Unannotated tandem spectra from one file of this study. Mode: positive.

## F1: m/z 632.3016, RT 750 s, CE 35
620.2748 15
619.2716 54
615.2857 7
614.2919 15
602.2641 7
601.2611 23
591.2768 9
575.2968 22
574.2941 97
543.2555 6
539.2695 7
507.1885 7
506.1877 33
488.1774 13
454.1928 9
446.2541 17
445.2513 100
436.1822 9
388.2299 17
359.1190 19
341.1085 8
331.2083 8

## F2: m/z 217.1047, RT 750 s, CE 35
212.9841 3
208.0140 20
200.1279 24
199.9878 15
199.1148 4
199.0963 16
198.1124 46
194.9823 8
194.9735 3
194.0021 20
190.0030 12
180.1378 5
176.9717 100
173.0802 22
171.1490 8
155.0700 40
126.0910 17
111.0436 5
83.0848 2
80.9473 6

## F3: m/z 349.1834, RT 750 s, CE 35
349.1829 90
344.9564 5
332.1365 7
331.1530 18
331.0917 10
326.9452 27
326.9246 5
326.8795 41
325.8707 100
325.8193 7
323.9601 11
321.0232 16
309.1505 6
308.9346 5
308.1423 11
305.1569 13
304.1406 5
281.9042 6
229.1427 12
195.0759 15
175.0332 26
110.0699 7

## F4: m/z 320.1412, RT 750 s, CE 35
314.1373 21
310.1378 19
306.6655 9
303.2317 7
303.1406 3
301.2157 9
290.1435 4
289.1409 9
277.0956 7
271.1180 30
269.1032 10
255.1637 4
254.1611 29
251.0928 16
175.0344 11
121.0838 7
120.0808 100
103.0541 6

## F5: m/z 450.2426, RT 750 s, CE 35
426.8010 5
422.7856 4
408.7887 5
392.1160 11
391.1127 100
267.1200 6

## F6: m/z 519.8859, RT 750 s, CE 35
505.2178 5
504.8840 13
504.5501 17
502.4976 100
501.4848 5
501.2135 9
500.8778 9
497.7206 5
471.1964 11
470.8624 16
468.8614 5
468.5267 7
462.6788 4
427.6615 4
427.1602 11
422.2012 8
421.6998 18
359.1319 4
280.2619 9
264.2668 18
264.1406 5
263.1375 35

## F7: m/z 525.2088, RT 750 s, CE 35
514.6962 12
510.8788 22
510.5440 41
510.2096 65
509.8738 21
509.5387 22
494.1530 21
490.1941 22
489.8605 39
489.5263 51
476.1895 21
475.8503 32
470.1617 15
466.2290 36
461.1863 17
460.8508 22
436.1467 100
435.1457 37
421.6996 19
406.0652 13
264.1407 12
263.1375 97

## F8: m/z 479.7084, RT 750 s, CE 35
471.1978 2
470.7026 2
465.7049 12
465.2038 51
464.7027 100
456.1897 3

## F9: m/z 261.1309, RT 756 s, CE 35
261.1304 6
256.0020 5
255.9190 10
244.0996 8
243.2108 7
243.1225 6
243.1008 52
238.9451 10
238.0151 5
237.9920 12
237.9081 100
237.0705 5
233.1067 8
219.8974 43
217.1046 17
201.8647 2
106.0644 8

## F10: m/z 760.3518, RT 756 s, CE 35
751.8471 11
751.3460 24
705.3353 13
683.8155 21
683.3140 31
678.3114 24
677.8119 20
634.2973 19
630.2882 14
629.7866 60
629.2852 99
615.2875 14
577.7755 16
577.2740 27
467.2316 20
466.2285 100
448.2180 19
438.2335 28
400.1966 12
367.1600 24
310.1383 26
263.1375 61

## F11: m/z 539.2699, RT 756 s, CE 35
505.2480 13
504.2450 47
486.2346 13
476.2500 17
458.2399 7
446.2541 20
445.2515 100
434.2109 8
433.2080 39
415.1973 14
406.2159 11
405.2130 50
388.2299 15
387.2023 28
331.2085 7
321.1267 5
320.1238 31
293.1324 6
292.1289 38
274.1184 7
235.1074 21
217.0968 8

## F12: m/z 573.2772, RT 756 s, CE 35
564.2722 8
555.7677 7
555.2661 12
508.7321 14
508.2309 59
507.7298 100
499.2258 6
498.7243 11
494.2338 9
493.7323 17
463.2074 10
445.1946 6
443.7098 6
443.2084 13
424.2377 17
423.2348 85
376.1714 6
352.1978 12
350.1820 7
332.1087 10
245.0767 10
243.1339 10

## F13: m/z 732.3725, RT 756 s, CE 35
633.3166 6
632.8152 27
632.3138 44
618.3454 3
603.3142 3
597.7974 15
597.2963 56
596.7953 100
588.2882 2
587.7905 3
272.1601 4

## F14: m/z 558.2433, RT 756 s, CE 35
550.2379 11
549.7377 49
549.2374 100
541.2250 6
540.7296 12
540.2321 13
529.7316 3
529.2273 4
528.7267 12
528.2264 20
521.2250 4
520.7263 5
519.7200 4
519.2216 6
473.2209 7
472.7198 34
472.2185 74
463.7141 6
463.2133 11
445.2513 6
442.2025 4
398.6842 3

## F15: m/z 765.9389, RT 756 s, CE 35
758.4268 8
757.9283 51
757.4293 100
756.9321 78
749.4164 5
748.9185 10
748.4196 10
736.9150 7
736.4144 10
717.4058 7
716.9046 23
716.4032 27
708.3949 7
707.8954 13
707.3979 10
693.4004 6
687.8856 4
651.8566 4
651.3576 15
650.8558 22
642.8446 5
642.3459 8

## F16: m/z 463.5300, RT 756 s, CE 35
457.5263 9
453.8601 11
453.5258 21
451.5214 6
449.6662 7
446.2542 20
445.2513 100
444.1673 9
443.6660 20
442.7032 8
442.2025 16
434.8530 6
434.5185 9
422.8406 10
417.1517 7
408.1767 12
408.1470 23
394.6504 7
394.1497 18
388.2297 21
372.8321 9
175.1184 7

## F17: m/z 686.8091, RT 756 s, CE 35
678.8013 7
678.3017 23
677.8016 35
672.3017 6
671.8023 13
669.7870 10
668.7894 5
650.2862 12
645.3298 7
607.2793 6
556.2827 14
550.7613 24
550.2599 51
469.1359 15
468.1329 100
464.7366 6
464.2350 15
446.2545 7
445.2510 51
396.1483 20
371.1164 8
296.0845 9

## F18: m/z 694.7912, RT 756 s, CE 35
686.7870 8
686.2862 50
685.7853 100
677.7796 14
677.2803 33
676.7799 52
665.2749 16
664.7744 25
663.7905 10
656.2695 7
655.7695 9
558.7438 8
558.2426 19
556.2831 7
549.2374 9
521.2191 8
472.7196 32
472.2184 78
463.7141 9
463.2131 20
445.2510 9
442.2021 11

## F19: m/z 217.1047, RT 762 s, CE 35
208.0141 7
199.9879 12
199.1473 2
199.1090 3
199.0965 6
198.1128 5
194.9825 8
194.9406 3
190.0035 6
189.0909 5
176.9719 100
175.1481 2
175.0752 2
173.0807 7
161.1324 6
158.9612 3
155.0702 14
147.1168 5
135.1167 3
133.1010 3
121.1011 3
80.9478 4

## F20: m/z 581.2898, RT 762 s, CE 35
569.2924 39
558.2780 25
557.9446 52
557.6103 68
552.2714 27
551.7692 36
551.2821 14
541.2982 15
501.5988 30
501.2644 42
495.5905 12
483.2635 22
482.2606 100
482.2197 23
465.2541 14
464.2502 62
456.2088 14
454.2660 22
389.1872 18
369.1765 15
324.6657 30
246.1558 21

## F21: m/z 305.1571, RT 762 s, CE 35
305.1568 39
287.2369 13
287.1259 30
287.0872 15
283.0499 6
283.0340 3
282.9718 13
281.8745 25
280.8675 5
276.8967 22
265.0229 12
264.9613 2
261.1304 15
261.1105 5
247.0125 9
246.0105 9
236.9071 10
182.1172 7
178.2281 4
176.0655 7
176.0369 4
175.0337 100

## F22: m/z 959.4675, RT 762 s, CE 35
942.4464 16
941.4564 24
924.4319 11
829.3746 29
828.3725 100
812.3479 13
811.3471 58
810.3618 32
793.3355 13
731.3564 11
715.2883 18
700.3297 12
699.3297 46
682.3037 30
681.3190 19
571.2913 11
570.2877 63
553.2609 21
525.2662 11
471.2183 12
457.2035 24
454.1927 10

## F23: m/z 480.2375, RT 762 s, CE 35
471.2267 4
463.1490 2
462.7187 2
458.0538 2
457.2035 3
414.6901 5
392.1922 2
391.1901 19
390.1868 100
373.1797 5
372.1763 31
357.1771 2
295.0959 4
277.0852 4
261.1443 8
259.0921 3
243.1338 12
197.1285 2

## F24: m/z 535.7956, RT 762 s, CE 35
512.2902 5
511.2869 20
485.2716 4
462.7606 3
458.2606 7
440.2501 5
396.2239 2
358.2161 18
357.2131 100
345.1767 2
339.2025 2
211.1441 2

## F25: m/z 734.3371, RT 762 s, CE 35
725.8312 10
725.3309 21
716.8257 6
716.3253 11
708.3832 6
707.8816 9
703.3400 21
702.8385 66
702.3372 100
693.8315 6
693.3240 6
669.8152 6
661.3034 7
660.8024 11
612.8028 14
612.3018 24
585.2506 19
536.3073 11
423.2231 7
294.1810 13
240.1342 10
226.1184 6

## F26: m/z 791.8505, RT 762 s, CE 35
782.8445 8
760.8536 22
760.3524 68
759.8510 100
751.3464 8
750.8458 9
726.3336 13
725.8328 36
725.3314 54
717.3285 9
716.8276 25
716.3262 36
711.8353 11
711.3341 19
693.8333 8
693.3316 11
670.3175 16
669.8156 26
651.3345 13
585.2511 21
538.2505 14
409.2080 17

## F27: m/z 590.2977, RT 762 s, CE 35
578.2909 6
569.6333 8
569.2989 18
568.9650 18
540.8008 18
540.2995 59
539.7984 100
531.2939 8
530.7929 13
525.8008 6
496.7837 15
496.2822 28
482.1629 8
481.1599 40
463.1494 15
445.1388 13
439.7403 6
406.1279 8
295.0959 24
277.0854 29
259.0748 9
213.0870 8

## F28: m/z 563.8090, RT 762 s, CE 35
555.3036 7
555.0537 10
554.8027 8
552.8077 7
552.5576 8
546.2994 8
532.9640 8
532.6303 6
531.7873 21
531.5363 60
531.2858 100
531.0351 90
527.0336 6
526.7863 23
526.5326 13
502.5288 8
502.2778 7
376.2084 11
362.2110 9
319.6664 10
247.1287 16
200.1394 7

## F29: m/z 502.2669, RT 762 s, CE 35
495.8608 18
495.6606 27
495.4607 67
495.2601 79
495.0625 29
485.0557 10
484.8563 11
484.6545 10
483.2204 18
482.7203 46
482.2193 99
472.2613 15
440.2456 13
439.9124 23
433.9071 11
420.8714 17
392.1951 44
391.8609 68
389.1869 10
366.7051 10
325.1672 29
324.6658 100

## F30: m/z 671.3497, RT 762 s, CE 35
662.5949 34
662.3445 46
662.0936 38
639.3340 18
639.0837 30
638.8288 48
638.5762 54
638.3258 44
634.5752 34
634.3245 70
634.0737 100
633.8230 69
629.5709 14
605.3169 15
598.5738 21
598.3228 31
598.0721 26
582.2865 19
581.7850 25
525.2430 18
523.2509 16
429.2702 29
